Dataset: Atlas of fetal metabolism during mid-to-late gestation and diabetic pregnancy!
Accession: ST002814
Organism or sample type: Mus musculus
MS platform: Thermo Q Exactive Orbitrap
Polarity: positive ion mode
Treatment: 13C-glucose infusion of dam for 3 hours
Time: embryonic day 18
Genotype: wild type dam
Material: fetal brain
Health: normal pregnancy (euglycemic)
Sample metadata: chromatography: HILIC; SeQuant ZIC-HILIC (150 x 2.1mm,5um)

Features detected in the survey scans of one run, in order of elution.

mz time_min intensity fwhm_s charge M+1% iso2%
233.0622 6.79 1.9e5 22 1 20 15
205.1176 6.79 1.8e5 19 - - -
120.0688 6.79 1.8e5 31 - - -
274.0909 6.79 1.7e5 22 1 14 -
174.0755 6.79 1.6e5 16 - - -
314.0832 6.79 1.5e5 19 - - -
120.0744 6.79 1.4e5 12 - - -
292.1014 6.79 1.3e5 22 1 18 -
384.1481 6.79 1.1e5 28 - - -
213.0840 6.79 1.1e5 16 - - -
503.2062 6.79 1.1e5 19 - - -
176.1275 6.79 1.0e5 22 - - -
301.1415 6.79 1.0e5 22 - - -
181.0325 6.79 9.0e4 12 - - -
346.1229 6.79 7.9e4 16 - - -
198.0423 6.79 7.7e4 19 - - -
120.0581 6.79 6.2e4 16 - - -
232.0420 6.79 6.2e4 28 - - -
260.1706 6.79 6.1e4 25 - - -
302.1433 6.79 6.1e4 19 - - -
84.0447 6.79 6.0e4 19 - - -
230.0263 6.79 5.8e4 41 - - -
402.1883 6.79 5.5e4 16 - - -
380.1496 6.79 5.2e4 12 - - -
313.1220 6.79 4.6e4 19 - - -
487.2775 6.79 4.4e4 16 - - -
311.1069 6.79 4.1e4 28 - - -
392.1194 6.79 4.0e4 12 - - -
208.0631 6.79 2.9e4 19 - - -
210.0965 6.79 2.8e4 38 - - -
324.1151 6.79 2.8e4 12 - - -
171.1373 6.79 2.6e4 47 - - -
374.1637 6.79 2.5e4 13 - - -
502.2734 6.79 2.4e4 16 - - -
439.2091 6.79 2.1e4 12 - - -
215.1633 6.79 2.0e4 38 - - -
214.0315 6.79 2.0e4 19 - - -
97.9914 6.79 1.8e4 19 - - -
251.0534 6.79 1.6e4 22 - - -
219.0466 6.84 2.1e5 12 - - -
189.0863 6.84 2.0e5 19 - - -
290.1334 6.84 1.9e5 19 1 25 14
302.1332 6.84 1.8e5 19 - - -
212.0836 6.84 1.8e5 41 - - -
212.0860 6.84 1.6e5 25 - - -
358.1956 6.84 1.4e5 22 - - -
279.0464 6.84 1.3e5 12 - - -
212.0136 6.84 1.1e5 25 - - -
212.1303 6.84 1.0e5 63 - - -
212.1769 6.84 9.5e4 106 - - -
173.0915 6.84 8.1e4 25 - - -
212.0749 6.84 7.3e4 12 - - -
474.1598 6.84 6.7e4 16 - - -
250.0845 6.84 6.4e4 16 - - -
308.0897 6.84 6.4e4 41 - - -
212.1109 6.84 5.4e4 38 - - -
441.1531 6.84 4.9e4 19 - - -
231.0966 6.84 4.4e4 19 - - -
187.1070 6.84 4.0e4 22 - - -
327.1020 6.84 3.7e4 16 - - -
268.0834 6.84 3.7e4 19 - - -
212.1381 6.84 3.4e4 28 - - -
191.0930 6.84 3.4e4 16 - - -
83.0607 6.84 3.0e4 56 - - -
310.1298 6.84 2.6e4 16 - - -
330.1378 6.84 2.5e4 16 - - -
135.0663 6.84 2.4e4 44 - - -
373.2063 6.84 2.0e4 12 - - -
192.0988 6.84 1.9e4 12 - - -
359.1829 6.84 1.5e4 19 - - -
266.1221 6.90 1.9e5 16 - - -
212.0629 6.90 1.3e5 22 - - -
272.1422 6.90 1.1e5 16 - - -
108.0114 6.90 1.0e5 9 - - -
401.2127 6.90 9.8e4 19 - - -
120.0770 6.90 8.5e4 16 - - -
267.1254 6.90 8.4e4 13 - - -
268.1290 6.90 7.4e4 13 - - -
148.0599 6.90 6.2e4 22 - - -
252.1432 6.90 5.2e4 135 - - -
239.1227 6.90 2.7e4 12 - - -
120.0295 6.95 1.8e5 19 - - -
745.1356 6.95 1.7e5 12 - - -
156.0763 6.95 1.0e5 50 - - -
203.1017 6.95 6.5e4 13 - - -
245.1123 6.95 5.4e4 31 - - -
240.1068 6.95 5.1e4 16 - - -
209.0762 6.95 3.9e4 38 - - -
188.1023 7.00 2.0e5 24 - - -
219.1331 7.00 1.7e5 21 - - -
223.0803 7.00 1.6e5 21 - - -
247.1392 7.00 1.4e5 15 - - -
328.1124 7.00 1.0e5 12 - - -
284.0648 7.00 8.6e4 12 - - -
309.1275 7.00 8.4e4 19 - - -
233.1123 7.00 7.8e4 19 - - -
280.0907 7.05 1.6e5 18 - - -
469.1961 7.05 1.1e5 12 - - -
144.9816 7.05 8.2e4 19 - - -
385.1525 7.05 8.0e4 15 - - -
110.0071 7.10 1.7e5 21 - - -
361.0860 7.10 1.6e5 12 - - -
98.9834 7.10 1.6e5 12 - - -
86.0959 7.10 1.2e5 18 - - -
71.0727 7.10 1.0e5 15 - - -
114.0549 7.10 6.5e4 15 - - -
633.1516 7.15 2.0e5 18 - - -
515.2109 7.15 1.8e5 12 - - -
261.6037 7.15 1.8e5 12 - - -
273.0171 7.15 7.8e4 18 - - -
508.1376 7.19 1.7e5 18 - - -
258.1482 7.19 1.6e5 18 - - -
398.0316 7.19 1.4e5 24 - - -
325.1529 7.34 1.0e5 24 - - -
263.0989 7.40 1.6e5 15 - - -
84.0435 7.40 1.4e5 33 - - -
249.1548 7.45 1.4e5 18 - - -
73.7899 7.45 1.1e5 15 - - -
123.0553 7.50 1.9e5 30 - - -
101.0711 7.50 1.7e5 27 - - -
152.0926 7.60 2.0e5 21 - - -
295.1512 7.60 1.8e5 12 - - -
367.1488 7.60 8.3e4 18 - - -
358.1626 7.65 1.5e5 15 - - -
308.2329 7.65 5.7e4 12 - - -
615.1728 7.70 2.1e5 15 - - -
89.0506 7.70 2.0e5 12 - - -
104.0589 7.70 1.6e5 9 - - -
309.1280 7.70 1.1e5 18 - - -
519.1765 7.70 1.0e5 15 - - -
104.0559 7.70 1.0e5 33 - - -
104.0817 7.75 2.0e5 12 - - -
616.1710 7.75 1.8e5 20 - - -
294.0934 7.75 1.2e5 24 - - -
308.0314 7.75 9.6e4 15 - - -
523.1451 7.79 2.1e5 14 1 42 -
104.0630 7.79 1.4e5 12 - - -
104.0549 7.79 1.1e5 15 - - -
179.0479 7.79 9.7e4 17 - - -
361.1814 7.79 9.4e4 14 - - -
273.0740 7.79 8.7e4 14 - - -
105.0623 7.79 8.7e4 24 - - -
106.0653 7.79 7.9e4 18 - - -
87.0427 7.79 7.0e4 21 - - -
441.1748 7.79 6.0e4 12 - - -
86.0515 7.79 5.6e4 24 - - -
148.0657 7.84 1.7e5 18 - - -
104.0754 7.84 1.5e5 21 - - -
104.0645 7.84 1.4e5 24 - - -
148.0118 7.84 1.2e5 27 - - -
431.1174 7.84 1.2e5 12 - - -
319.1251 7.84 1.2e5 12 - - -
85.0480 7.84 5.5e4 21 - - -
148.0537 7.89 2.0e5 15 - - -
104.0782 7.89 1.8e5 21 - - -
287.1354 7.89 1.8e5 27 - - -
149.0568 7.89 1.5e5 18 - - -
148.1079 7.89 1.4e5 21 - - -
104.0765 7.89 1.1e5 24 - - -
107.0532 7.89 1.1e5 21 - - -
353.1073 7.89 9.3e4 18 - - -
175.0708 7.89 8.6e4 24 - - -
80.9730 7.89 8.0e4 12 - - -
297.1465 7.89 8.0e4 21 - - -
89.0704 7.89 7.0e4 21 - - -
128.0703 7.89 6.8e4 24 - - -
150.0604 7.89 5.9e4 27 - - -
366.9521 7.89 5.8e4 12 - - -
156.0412 7.94 2.1e5 15 - - -
136.0505 7.94 1.6e5 12 - - -
103.0584 7.94 8.3e4 27 - - -
91.7836 7.94 8.2e4 15 - - -
367.1621 7.99 2.1e5 15 - - -
148.0405 7.99 1.6e5 27 - - -
86.0960 7.99 1.5e5 15 - - -
339.1413 7.99 1.2e5 27 - - -
238.0442 7.99 8.7e4 30 - - -
425.0423 7.99 8.0e4 18 - - -
150.0750 7.99 7.8e4 18 - - -
331.0681 7.99 5.4e4 27 - - -
104.1062 7.99 5.3e4 27 - - -
336.1389 8.04 1.6e5 19 - - -
421.1093 8.04 9.8e4 24 - - -
164.0911 8.04 9.0e4 30 - - -
582.2087 8.09 1.5e5 15 - - -
274.0672 8.09 1.3e5 12 - - -
513.1372 8.09 1.2e5 33 - - -
84.0447 8.09 9.3e4 9 - - -
345.1047 8.09 6.8e4 15 - - -
279.1176 8.15 1.9e5 18 - - -
198.0839 8.15 1.7e5 15 - - -
88.0396 8.15 1.7e5 21 - - -
116.0341 8.15 1.5e5 18 - - -
301.1258 8.15 1.3e5 15 - - -
428.1771 8.15 1.2e5 18 - - -
351.1974 8.15 9.9e4 12 - - -
222.0283 8.15 9.9e4 22 - - -
359.1200 8.15 9.8e4 15 - - -
113.0709 8.15 9.1e4 15 - - -
384.1130 8.15 8.8e4 18 - - -
